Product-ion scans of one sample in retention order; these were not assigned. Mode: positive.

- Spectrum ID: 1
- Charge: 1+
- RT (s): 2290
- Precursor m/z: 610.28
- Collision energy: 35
195.20 16
224.20 3
236.30 9
365.22 13
366.30 5
368.16 10
397.25 97
398.24 24
434.28 3
436.06 14
448.17 100
449.19 22
577.24 23
578.29 8

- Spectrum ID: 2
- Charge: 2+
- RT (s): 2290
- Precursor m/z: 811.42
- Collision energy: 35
666.08 25
679.70 35
680.44 46
722.60 19
736.57 100
737.43 17
788.08 15
793.09 7
1065.38 9
1066.40 6
1164.46 21
1165.54 16
1221.47 12
1222.51 9

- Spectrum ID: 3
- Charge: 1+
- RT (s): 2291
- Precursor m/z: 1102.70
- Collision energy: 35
339.26 13
485.25 19
486.20 20
607.29 12
608.27 12
647.29 27
648.35 36
665.17 96
666.32 100
892.33 11
893.26 12
1044.24 33
1083.48 13
1084.47 42

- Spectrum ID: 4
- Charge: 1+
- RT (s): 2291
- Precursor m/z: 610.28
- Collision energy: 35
174.16 3
195.09 18
224.15 3
236.15 9
365.22 13
366.18 5
368.17 11
397.25 96
398.24 21
436.10 15
448.20 100
449.22 21
577.23 21
578.27 9

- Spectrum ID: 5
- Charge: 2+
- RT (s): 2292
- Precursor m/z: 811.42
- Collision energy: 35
666.10 21
679.80 29
680.47 44
722.65 14
736.53 100
737.40 21
788.04 16
793.09 7
1065.37 8
1066.46 6
1164.46 19
1165.49 15
1221.50 10
1222.49 10

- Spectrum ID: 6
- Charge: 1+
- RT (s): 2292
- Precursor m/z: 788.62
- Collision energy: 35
305.24 7
366.59 11
389.72 11
445.44 15
457.34 14
461.22 15
504.40 100
506.48 46
524.55 64
540.10 10
603.58 37
605.29 20
698.18 9
771.01 8

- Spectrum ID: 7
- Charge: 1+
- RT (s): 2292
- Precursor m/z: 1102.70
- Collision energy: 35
485.23 16
486.18 24
504.31 8
607.26 10
608.28 10
647.19 26
648.38 34
665.19 77
666.21 100
892.33 13
893.36 9
1043.88 10
1044.51 19
1084.50 36

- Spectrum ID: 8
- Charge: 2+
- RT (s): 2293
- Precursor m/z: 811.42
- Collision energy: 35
666.14 23
679.76 31
680.45 50
722.62 16
736.62 100
737.53 14
788.10 17
792.99 7
1065.48 9
1066.46 7
1164.44 17
1165.45 15
1221.44 9
1222.54 8

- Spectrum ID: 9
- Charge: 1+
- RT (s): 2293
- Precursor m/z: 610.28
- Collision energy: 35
195.06 18
236.14 9
365.17 15
366.19 5
368.19 10
397.20 98
398.18 22
434.31 3
436.06 13
448.19 100
449.20 25
577.24 24
578.28 8
592.20 3

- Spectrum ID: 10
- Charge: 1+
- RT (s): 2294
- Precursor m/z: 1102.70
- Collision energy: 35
485.32 22
486.27 26
487.27 7
504.12 9
607.26 10
608.18 10
647.21 28
648.25 32
665.14 85
666.27 100
892.28 8
1044.52 25
1074.33 6
1084.38 48

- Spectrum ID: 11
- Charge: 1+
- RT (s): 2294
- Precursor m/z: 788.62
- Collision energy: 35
297.24 10
445.23 22
496.29 21
504.28 100
506.34 70
522.16 10
524.33 37
603.46 57
605.65 15
645.64 14
676.81 9
736.97 25
763.73 15
770.05 16

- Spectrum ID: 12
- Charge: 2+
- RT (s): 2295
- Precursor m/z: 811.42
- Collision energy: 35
666.09 34
680.07 87
681.02 19
722.64 22
736.25 58
736.96 100
788.13 20
1065.45 11
1066.44 9
1164.45 23
1165.44 23
1166.53 9
1221.50 11
1222.51 12

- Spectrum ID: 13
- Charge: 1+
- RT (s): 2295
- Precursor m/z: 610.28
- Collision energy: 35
195.09 16
224.18 4
236.13 9
365.17 14
366.21 5
368.12 11
397.20 100
398.21 23
436.11 14
448.20 97
449.27 24
577.29 21
578.30 10
592.19 4

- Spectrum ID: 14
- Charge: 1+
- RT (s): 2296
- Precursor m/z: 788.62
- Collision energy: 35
350.38 11
388.06 10
504.41 62
506.30 26
522.10 8
524.47 97
603.41 100
605.16 11
663.64 15
723.84 11
731.26 14
744.37 16
756.88 13
770.33 20

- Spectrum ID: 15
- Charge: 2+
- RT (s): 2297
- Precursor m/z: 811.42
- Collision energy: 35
666.09 26
680.06 68
680.96 14
722.30 8
723.16 12
736.59 100
737.41 18
788.02 16
793.53 9
1065.39 9
1164.43 17
1165.41 13
1221.44 10
1222.49 8

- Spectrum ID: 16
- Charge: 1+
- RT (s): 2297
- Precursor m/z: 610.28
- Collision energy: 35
195.09 17
224.15 3
236.16 11
365.21 15
366.23 5
368.16 12
397.18 100
398.24 24
434.21 3
436.08 15
448.16 98
449.15 23
577.19 23
578.20 8

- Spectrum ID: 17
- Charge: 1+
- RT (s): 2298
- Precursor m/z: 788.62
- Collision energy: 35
360.33 7
464.25 12
476.43 11
504.41 100
506.27 28
524.44 50
525.22 6
570.77 20
581.37 8
603.50 75
605.57 31
647.46 17
658.38 18
770.38 51

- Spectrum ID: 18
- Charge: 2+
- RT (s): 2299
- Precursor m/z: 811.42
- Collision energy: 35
666.07 23
680.05 66
680.89 10
722.41 11
723.02 11
736.60 100
737.42 15
788.06 13
793.14 6
1065.37 10
1164.50 16
1165.48 12
1221.51 11
1222.51 7

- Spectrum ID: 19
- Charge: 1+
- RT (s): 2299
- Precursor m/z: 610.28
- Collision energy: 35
195.11 17
224.28 3
236.18 10
365.21 12
366.26 4
368.14 11
397.20 94
398.20 22
434.14 3
436.09 13
448.16 100
449.16 22
577.21 22
578.27 7

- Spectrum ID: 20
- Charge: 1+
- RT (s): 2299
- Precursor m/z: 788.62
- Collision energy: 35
320.46 11
393.13 15
445.22 10
504.28 100
506.62 12
522.49 28
524.32 69
603.36 97
604.21 15
605.38 26
608.48 19
609.51 31
676.55 22
754.88 47

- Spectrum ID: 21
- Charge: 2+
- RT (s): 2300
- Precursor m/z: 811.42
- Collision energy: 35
666.09 18
680.03 70
680.82 14
723.08 13
736.59 100
737.46 19
788.06 22
793.14 9
1065.41 9
1066.45 8
1164.43 19
1165.43 15
1221.49 10
1222.50 11

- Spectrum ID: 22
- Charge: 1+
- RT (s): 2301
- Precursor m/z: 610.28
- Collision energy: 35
195.15 17
224.22 3
236.17 10
365.22 13
366.18 5
368.19 12
369.19 3
397.20 100
398.17 23
436.16 13
448.18 99
449.19 20
577.20 21
578.34 9

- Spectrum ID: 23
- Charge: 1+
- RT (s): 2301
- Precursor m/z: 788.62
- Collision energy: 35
366.09 5
445.33 11
463.06 10
504.33 67
506.37 33
524.12 29
603.45 100
672.47 6
690.62 14
715.29 5
736.22 8
737.02 23
761.47 15
765.29 16

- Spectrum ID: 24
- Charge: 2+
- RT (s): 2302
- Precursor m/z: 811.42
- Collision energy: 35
665.78 24
666.52 27
679.72 57
680.46 77
722.61 27
736.32 89
736.99 100
788.04 25
793.01 11
1065.36 17
1164.47 35
1165.42 29
1221.47 16
1222.55 15

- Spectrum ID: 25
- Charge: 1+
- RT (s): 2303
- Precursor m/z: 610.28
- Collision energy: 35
174.14 3
195.10 16
224.16 3
236.26 9
365.19 14
366.29 5
368.15 10
397.23 89
398.24 22
436.07 13
448.18 100
449.19 22
577.20 22
578.27 8

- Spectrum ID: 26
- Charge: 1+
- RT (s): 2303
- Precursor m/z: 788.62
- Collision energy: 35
452.01 9
464.16 5
504.39 100
506.28 26
521.66 16
524.25 57
577.30 7
602.41 6
603.56 29
646.17 7
654.45 8
710.34 13
752.67 6

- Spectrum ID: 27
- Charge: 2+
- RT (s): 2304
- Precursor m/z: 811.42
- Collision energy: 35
666.10 26
679.70 34
680.46 78
722.71 19
728.01 9
736.25 38
736.96 100
788.14 18
793.58 12
1065.37 9
1066.51 9
1164.48 21
1165.48 23
1222.52 14

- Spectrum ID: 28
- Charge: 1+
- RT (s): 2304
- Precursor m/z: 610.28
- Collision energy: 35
174.16 4
195.16 17
236.12 10
365.19 13
366.19 4
368.11 10
397.23 99
398.29 21
436.16 11
448.19 100
449.23 20
577.27 22
578.31 8
592.26 4

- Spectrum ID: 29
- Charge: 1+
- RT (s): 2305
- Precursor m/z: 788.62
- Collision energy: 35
449.23 8
455.34 20
478.33 13
504.18 45
506.45 24
524.24 100
532.52 21
570.40 26
575.15 18
602.44 21
603.37 58
626.10 33
629.35 12
711.07 15

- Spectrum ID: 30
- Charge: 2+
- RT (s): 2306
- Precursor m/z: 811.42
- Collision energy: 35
666.04 26
679.78 35
680.39 45
722.62 21
727.66 6
736.58 100
737.46 15
788.14 15
792.96 8
1065.44 10
1164.49 21
1165.44 14
1221.45 9
1222.44 8

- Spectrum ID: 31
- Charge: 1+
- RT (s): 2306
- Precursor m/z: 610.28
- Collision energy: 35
195.19 16
236.18 10
365.16 14
366.26 5
368.16 11
397.20 100
398.25 23
436.19 13
437.17 3
448.14 100
449.16 24
577.20 21
578.27 7
592.30 3

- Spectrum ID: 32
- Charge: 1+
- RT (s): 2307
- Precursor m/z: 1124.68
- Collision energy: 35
863.36 2
864.53 3
899.50 2
949.65 3
994.48 4
995.50 10
1037.68 2
1038.60 6
1065.77 53
1066.61 100
1067.56 9
1096.60 4
1105.58 8
1106.61 28

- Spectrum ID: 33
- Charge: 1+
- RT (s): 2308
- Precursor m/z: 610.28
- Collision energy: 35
195.11 18
236.19 9
365.23 14
366.24 5
368.19 10
397.19 100
398.17 22
436.08 13
437.31 3
448.21 99
449.20 24
577.22 23
578.24 9
592.24 4

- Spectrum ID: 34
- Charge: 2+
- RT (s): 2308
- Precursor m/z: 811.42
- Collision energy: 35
666.08 25
679.99 82
680.84 16
722.64 22
736.25 59
737.00 100
787.78 12
788.53 17
793.09 10
1065.38 10
1164.45 25
1165.45 23
1221.50 13
1222.47 9

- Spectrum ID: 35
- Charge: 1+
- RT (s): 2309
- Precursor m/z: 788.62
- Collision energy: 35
263.30 13
331.01 11
410.07 13
478.32 12
504.27 56
506.36 55
524.34 65
532.61 24
577.45 11
602.25 24
603.38 100
605.42 23
657.97 36
707.89 27

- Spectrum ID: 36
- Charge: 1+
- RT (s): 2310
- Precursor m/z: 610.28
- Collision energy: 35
195.13 17
224.13 4
236.28 11
365.26 13
366.25 4
368.19 11
397.25 99
398.29 20
436.10 13
448.14 100
449.22 23
577.25 23
578.29 9
592.20 4

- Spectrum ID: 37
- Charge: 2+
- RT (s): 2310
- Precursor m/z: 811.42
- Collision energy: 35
666.09 22
679.79 36
680.48 40
722.61 19
736.58 100
737.46 15
787.76 9
788.50 9
793.13 7
1065.42 9
1164.49 21
1165.47 15
1221.46 11
1222.47 8

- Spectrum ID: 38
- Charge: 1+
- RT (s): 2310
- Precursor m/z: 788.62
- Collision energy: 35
331.39 17
408.43 33
464.18 43
504.14 74
506.44 100
522.24 24
524.08 80
526.59 25
603.55 69
605.28 22
616.70 36
629.40 63
647.38 18
660.11 20

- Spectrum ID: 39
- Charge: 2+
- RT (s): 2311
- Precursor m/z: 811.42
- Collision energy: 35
665.73 16
666.50 27
680.02 98
680.96 17
722.56 24
736.23 73
736.92 100
788.09 20
793.04 10
1065.39 15
1164.50 26
1165.48 22
1221.44 13
1222.46 13

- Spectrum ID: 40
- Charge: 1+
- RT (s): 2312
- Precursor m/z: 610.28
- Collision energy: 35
174.14 4
195.14 17
236.22 10
365.23 13
366.25 5
368.20 11
397.24 97
398.18 24
434.22 3
436.16 12
448.20 100
449.18 24
577.22 22
578.25 9

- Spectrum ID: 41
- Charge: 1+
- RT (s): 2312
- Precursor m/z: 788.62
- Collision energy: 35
243.03 19
247.34 13
363.27 13
496.40 10
504.38 54
506.41 32
524.37 31
526.17 9
603.42 100
605.94 58
646.54 18
657.78 12
671.16 11
753.27 13

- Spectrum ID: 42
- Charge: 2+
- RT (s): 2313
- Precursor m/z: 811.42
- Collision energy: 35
666.02 34
679.80 55
680.45 51
722.59 22
736.29 65
736.94 100
787.79 9
788.52 14
1065.43 15
1066.43 9
1164.47 27
1165.44 20
1221.41 13
1222.48 10

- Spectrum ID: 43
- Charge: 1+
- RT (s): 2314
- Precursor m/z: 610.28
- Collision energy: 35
174.25 4
195.11 18
236.15 9
365.20 15
366.23 5
368.22 12
397.20 96
398.19 27
436.13 14
448.19 100
449.21 24
577.22 23
578.17 8
592.21 4

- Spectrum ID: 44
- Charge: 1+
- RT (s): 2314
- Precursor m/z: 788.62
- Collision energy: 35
242.06 9
366.42 7
464.37 4
500.51 5
504.51 100
506.50 33
524.63 57
532.71 5
603.48 80
605.42 25
672.66 6
714.05 17
737.37 16
756.23 5

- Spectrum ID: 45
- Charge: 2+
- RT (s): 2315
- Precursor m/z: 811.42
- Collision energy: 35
665.84 10
666.53 20
680.09 72
680.95 13
722.63 18
736.62 100
737.55 21
787.85 9
788.51 15
1065.36 9
1164.47 18
1165.51 16
1221.45 10
1222.48 8

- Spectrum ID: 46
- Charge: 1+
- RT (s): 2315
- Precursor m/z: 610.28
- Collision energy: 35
195.14 16
224.18 4
236.16 10
365.25 16
366.34 6
368.17 13
397.23 98
398.23 22
434.20 3
436.04 13
448.20 100
449.26 22
577.18 22
578.26 9

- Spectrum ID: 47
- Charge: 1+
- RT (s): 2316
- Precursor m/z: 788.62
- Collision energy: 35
320.08 40
346.87 23
504.25 75
506.17 66
522.88 48
524.40 56
563.04 36
570.87 42
571.54 24
603.56 100
605.59 56
647.33 22
710.74 24
747.35 20

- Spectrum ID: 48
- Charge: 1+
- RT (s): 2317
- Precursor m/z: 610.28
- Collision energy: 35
174.12 3
195.13 20
224.28 3
236.19 9
365.20 15
366.20 5
368.19 11
397.18 93
398.31 23
436.09 15
448.10 100
449.26 25
577.20 23
578.30 10

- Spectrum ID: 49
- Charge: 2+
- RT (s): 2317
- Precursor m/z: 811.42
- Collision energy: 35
665.81 17
666.54 22
680.08 93
680.92 24
722.58 28
736.30 67
736.91 100
787.82 17
788.54 13
1065.46 14
1164.44 28
1165.40 25
1221.52 12
1222.50 15

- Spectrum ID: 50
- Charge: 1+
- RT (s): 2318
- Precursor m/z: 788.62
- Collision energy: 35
267.42 33
349.90 13
446.65 14
504.24 90
506.35 62
524.50 50
525.21 16
531.95 9
603.41 100
623.54 8
736.77 11
757.56 26
769.66 11
770.53 34

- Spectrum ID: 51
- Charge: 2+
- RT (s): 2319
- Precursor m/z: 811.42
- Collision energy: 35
665.75 21
666.38 19
679.80 60
680.45 59
722.58 29
736.20 78
736.96 100
788.03 24
793.02 13
1065.39 16
1066.35 10
1164.47 30
1165.48 22
1221.45 14

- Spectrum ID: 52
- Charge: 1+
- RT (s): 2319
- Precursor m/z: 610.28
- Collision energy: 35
174.15 3
195.13 19
236.17 10
365.24 15
366.23 4
368.16 12
369.24 3
397.26 100
398.29 20
436.13 14
448.17 96
449.28 22
577.19 25
578.27 9

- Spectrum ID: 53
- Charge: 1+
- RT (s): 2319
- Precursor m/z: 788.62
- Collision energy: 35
445.05 16
464.40 17
494.14 10
504.43 100
506.28 23
524.41 80
602.46 24
603.55 55
646.33 14
680.03 14
681.74 25
690.50 25
733.60 19
736.42 13

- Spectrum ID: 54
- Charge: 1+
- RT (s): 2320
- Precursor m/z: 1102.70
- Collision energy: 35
339.15 9
485.24 21
486.25 18
487.26 8
607.25 11
608.38 8
647.24 25
648.31 23
665.21 100
666.21 75
1043.41 11
1044.40 19
1083.55 13
1084.62 38

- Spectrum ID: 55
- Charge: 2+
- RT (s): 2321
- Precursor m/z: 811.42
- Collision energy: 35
665.72 10
666.47 16
680.02 63
680.84 11
722.56 19
736.55 100
737.44 16
788.13 17
793.11 7
1065.36 10
1164.47 20
1165.49 14
1221.48 11
1222.47 7

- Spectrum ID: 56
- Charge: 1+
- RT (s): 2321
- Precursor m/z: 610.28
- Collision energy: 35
195.14 20
236.25 9
365.21 12
366.28 5
368.22 13
397.24 98
398.33 25
436.14 11
448.18 100
449.26 24
577.18 22
578.28 9
591.25 3
592.20 3

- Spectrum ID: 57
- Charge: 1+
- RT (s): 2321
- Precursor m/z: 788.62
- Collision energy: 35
221.59 10
276.37 8
332.04 9
380.51 9
493.22 6
504.41 100
506.27 15
524.28 39
530.50 10
564.06 23
603.53 51
605.62 9
609.75 7
646.52 14

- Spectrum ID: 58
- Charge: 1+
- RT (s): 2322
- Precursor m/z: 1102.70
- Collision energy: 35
339.14 10
485.34 22
486.22 15
487.23 7
607.24 10
608.33 10
647.26 22
648.27 23
665.24 75
666.34 100
892.38 8
1044.34 25
1083.59 12
1084.53 33

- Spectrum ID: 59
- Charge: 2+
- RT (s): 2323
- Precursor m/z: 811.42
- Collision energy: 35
665.82 16
666.47 22
680.05 100
681.00 16
722.68 26
736.22 68
737.00 95
787.87 11
788.49 16
1065.38 14
1164.51 29
1165.53 21
1221.53 15
1222.49 12

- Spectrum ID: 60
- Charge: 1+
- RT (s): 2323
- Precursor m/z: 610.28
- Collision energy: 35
174.24 4
195.13 18
236.16 10
365.20 14
366.24 4
368.27 11
397.22 98
398.24 24
434.24 4
436.05 13
448.15 100
449.23 27
577.17 23
578.22 8

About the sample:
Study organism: Spinacia oleracea
Instrument: LTQ-FT (Thermo Fisher Scientific)
This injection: organism: Spinacia oleracea; treatment: normal film; tissue: leaf; cultivar: Nihon
